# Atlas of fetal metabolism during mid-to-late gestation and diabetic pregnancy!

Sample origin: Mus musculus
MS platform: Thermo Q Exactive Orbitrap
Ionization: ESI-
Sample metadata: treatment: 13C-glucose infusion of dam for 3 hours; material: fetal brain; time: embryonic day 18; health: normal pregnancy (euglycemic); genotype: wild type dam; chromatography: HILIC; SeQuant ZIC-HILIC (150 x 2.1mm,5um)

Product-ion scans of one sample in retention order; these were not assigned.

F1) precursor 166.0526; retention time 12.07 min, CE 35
60.9916,1;68.9941,10;79.9556,37;80.9635,3;122.9658,4;
140.9761,2;166.0525,100

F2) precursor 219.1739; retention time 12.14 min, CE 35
78.9573,1;219.1740,100

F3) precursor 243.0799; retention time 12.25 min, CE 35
74.9923,19;78.9576,16;96.9678,34;145.0965,100;161.9651,10;
195.0602,9;216.9357,11;243.0800,15

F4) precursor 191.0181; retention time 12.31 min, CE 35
57.0330,6;85.0278,32;86.0312,4;87.0070,83;88.0104,6;
111.0071,100;112.0103,19;129.0174,8;191.0174,6

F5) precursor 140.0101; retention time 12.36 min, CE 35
74.9921,55;78.9573,100;140.0095,5

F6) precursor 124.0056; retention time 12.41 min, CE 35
73.0324,16;79.9558,18;124.0058,100

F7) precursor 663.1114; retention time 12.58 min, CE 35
110.0230,6;111.0071,12;166.0468,18;168.0260,35;192.0262,7;
194.0418,59;212.0396,4;213.0000,6;220.0213,6;238.0329,100;
254.0505,4;280.0440,5;298.0396,4;324.0292,4;342.0425,31

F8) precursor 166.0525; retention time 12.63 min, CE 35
68.9941,13;79.9556,36;80.9635,2;166.0525,100

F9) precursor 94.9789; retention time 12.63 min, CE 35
76.9683,100;94.9789,80

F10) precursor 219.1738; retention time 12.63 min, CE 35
215.0330,1;219.1740,100

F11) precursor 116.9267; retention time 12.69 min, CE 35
59.0123,1;60.9915,5;72.9680,2;73.0278,5;99.9240,17;
116.9267,100

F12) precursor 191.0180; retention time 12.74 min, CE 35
57.0331,4;85.0278,31;87.0071,52;88.0102,5;111.0071,100;
112.0104,15;129.0175,8;191.0185,7

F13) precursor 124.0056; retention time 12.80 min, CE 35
79.9556,52;87.9237,29;105.9341,15;124.0053,100

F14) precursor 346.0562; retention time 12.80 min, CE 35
78.9575,100;111.0073,47;188.8751,39;222.0355,38

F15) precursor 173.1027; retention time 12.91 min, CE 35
131.0807,100;154.9458,15;173.1025,5

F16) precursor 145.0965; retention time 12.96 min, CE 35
56.9942,10;60.9916,2;71.0485,3;83.0483,3;99.9237,1;
100.9243,9;101.0590,4;101.9223,2;102.0544,4;109.8838,1;
128.0336,3;145.0964,100

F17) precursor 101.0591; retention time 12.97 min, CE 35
56.9942,100;60.9915,56;99.0408,4;101.0590,73

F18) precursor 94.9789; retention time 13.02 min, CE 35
76.9683,100;94.9789,84

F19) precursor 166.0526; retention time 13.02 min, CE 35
68.9941,12;79.9556,37;80.9636,2;122.9658,3;140.9762,2;
166.0525,100

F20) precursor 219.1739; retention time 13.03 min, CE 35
219.0931,1;219.1153,1;219.1739,100;219.2094,1;219.2660,1

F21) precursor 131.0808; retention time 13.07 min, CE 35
87.0437,18;88.0388,4;101.0850,3;131.0807,100

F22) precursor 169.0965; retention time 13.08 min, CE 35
50.0490,4;71.0122,8;78.9571,5;97.0508,4;125.0955,12;
169.0965,100

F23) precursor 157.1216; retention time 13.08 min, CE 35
74.9920,7;78.9570,4;90.9696,62;113.0587,7;157.1216,100

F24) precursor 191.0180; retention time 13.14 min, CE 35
57.0330,6;67.0171,5;71.0122,6;85.0278,31;87.0071,100;
88.0103,7;111.0071,96;112.0104,14;129.0176,16;164.9366,6;
191.0180,6

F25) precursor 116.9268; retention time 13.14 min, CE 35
59.0122,1;60.9915,5;72.9680,2;73.0279,4;74.9919,1;
99.9241,18;100.9241,1;116.9268,100

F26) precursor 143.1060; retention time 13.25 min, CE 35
76.9898,14;78.9983,3;99.0437,5;99.9240,82;143.1059,100

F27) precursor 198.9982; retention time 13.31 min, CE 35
58.9923,19;68.9941,26;78.9575,6;128.9950,100;146.9859,13;
154.9591,4;176.9410,5

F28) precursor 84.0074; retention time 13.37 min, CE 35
50.3449,85;51.9657,79;52.9199,77;65.5051,83;75.0091,100

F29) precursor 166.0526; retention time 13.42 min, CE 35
68.9941,9;79.9556,36;80.9634,4;122.9660,4;140.9762,2;
166.0525,100

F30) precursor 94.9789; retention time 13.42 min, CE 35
76.9683,100;94.9789,78

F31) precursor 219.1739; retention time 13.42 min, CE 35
219.0774,1;219.1000,1;219.1740,100;219.2595,1

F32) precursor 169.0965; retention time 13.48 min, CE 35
71.0123,7;78.9574,9;125.0955,16;169.0964,100

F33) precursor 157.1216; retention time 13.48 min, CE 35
74.9921,10;78.9572,5;90.9696,100;113.0591,6;157.1216,96

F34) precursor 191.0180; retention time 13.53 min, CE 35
57.0329,4;85.0277,34;87.0070,100;88.0106,6;101.0220,5;
111.0070,98;112.0103,17;129.0173,10;150.9574,5;164.9376,12;
191.0182,4

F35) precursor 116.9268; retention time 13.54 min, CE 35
60.9915,5;72.9682,2;73.0279,4;99.9240,18;116.9268,100

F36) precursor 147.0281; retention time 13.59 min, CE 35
54.9012,25;55.9810,24;66.9228,31;85.0278,54;87.0071,37;
129.0178,30;147.0278,100

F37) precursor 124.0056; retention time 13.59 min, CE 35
60.0856,9;79.9556,45;80.0017,9;124.0055,100

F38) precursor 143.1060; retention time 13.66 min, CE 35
76.9898,17;78.9983,4;99.0429,4;99.9240,82;143.1058,100

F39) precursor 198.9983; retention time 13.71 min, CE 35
58.9923,22;68.9941,25;128.9951,100;146.9858,12;154.9578,4;
176.9402,7

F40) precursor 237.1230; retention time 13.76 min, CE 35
53.0292,2;78.9575,4;85.9606,2;102.0096,3;133.0693,3;
166.0525,27;193.1324,17;218.9092,4;237.1229,100

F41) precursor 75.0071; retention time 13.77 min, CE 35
69.1378,2;69.1785,2;70.5459,3;72.9913,5;73.0277,3;
75.0071,100

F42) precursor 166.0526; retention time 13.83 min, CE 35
68.9941,10;79.9556,37;80.9635,3;122.9657,5;140.9763,3;
166.0525,100

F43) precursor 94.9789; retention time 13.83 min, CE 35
76.9683,100;94.9789,82

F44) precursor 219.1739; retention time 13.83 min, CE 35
78.9574,1;219.1739,100

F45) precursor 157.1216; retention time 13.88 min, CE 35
74.9920,11;90.9696,100;113.0591,8;157.1217,94

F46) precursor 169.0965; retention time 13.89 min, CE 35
58.9471,4;71.0123,7;78.9574,13;125.0958,11;142.1222,11;
146.1622,5;169.0964,100

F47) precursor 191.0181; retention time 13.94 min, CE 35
57.0330,9;71.0123,6;83.0121,4;85.0278,36;86.0312,6;
87.0071,97;88.0102,7;111.0070,100;112.0103,21;129.0178,9;
149.0985,5;164.9372,11;188.9888,4

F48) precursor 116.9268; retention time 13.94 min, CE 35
60.9915,6;72.9681,2;73.0278,4;74.9922,1;99.9240,18;
100.9242,1;116.9267,100

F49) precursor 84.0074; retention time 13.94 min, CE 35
55.9939,80;58.3617,85;62.6013,100;67.1550,90

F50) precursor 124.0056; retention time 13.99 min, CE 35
56.9940,10;79.9555,49;124.0055,100

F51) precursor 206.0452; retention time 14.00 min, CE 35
74.9921,10;79.9556,8;166.0524,100;188.9374,7

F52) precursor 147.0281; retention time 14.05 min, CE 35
50.9037,39;58.0803,41;87.0069,75;129.0174,75;132.9537,55;
147.0273,100

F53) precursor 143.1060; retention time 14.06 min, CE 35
76.9897,16;78.9984,3;99.0433,3;99.9240,46;117.9828,2;
139.9869,2;143.1059,100

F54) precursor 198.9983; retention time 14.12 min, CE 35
58.9923,21;68.9941,24;128.9950,100;146.9854,13;154.9583,6;
176.9403,7

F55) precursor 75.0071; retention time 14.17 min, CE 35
52.2891,2;56.7507,2;57.2044,2;63.3180,2;66.4038,2;
72.9914,6;75.0071,100

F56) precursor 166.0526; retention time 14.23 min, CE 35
60.9916,2;68.9941,11;79.9556,39;80.9636,3;122.9658,4;
140.9762,2;166.0525,100

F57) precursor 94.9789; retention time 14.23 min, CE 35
76.9684,100;94.9789,81

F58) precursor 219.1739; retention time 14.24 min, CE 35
78.9573,1;219.1739,100

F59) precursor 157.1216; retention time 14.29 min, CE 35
74.9923,9;78.9572,4;90.9697,100;113.0591,8;157.1217,94

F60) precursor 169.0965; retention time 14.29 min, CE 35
50.0439,4;61.0089,5;63.0009,6;71.0123,9;78.9573,33;
125.0956,18;142.1221,12;154.8575,6;169.0963,100

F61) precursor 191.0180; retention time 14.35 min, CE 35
57.0332,4;85.0277,30;87.0070,100;88.0107,5;111.0070,83;
112.0106,12;129.0180,10;154.8296,6;164.9376,11;191.0184,7

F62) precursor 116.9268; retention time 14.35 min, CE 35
60.9915,8;72.9680,2;73.0278,6;74.9921,1;99.0067,1;
99.9240,19;116.9268,100

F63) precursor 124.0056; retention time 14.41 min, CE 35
67.9276,16;79.9554,45;124.0056,100
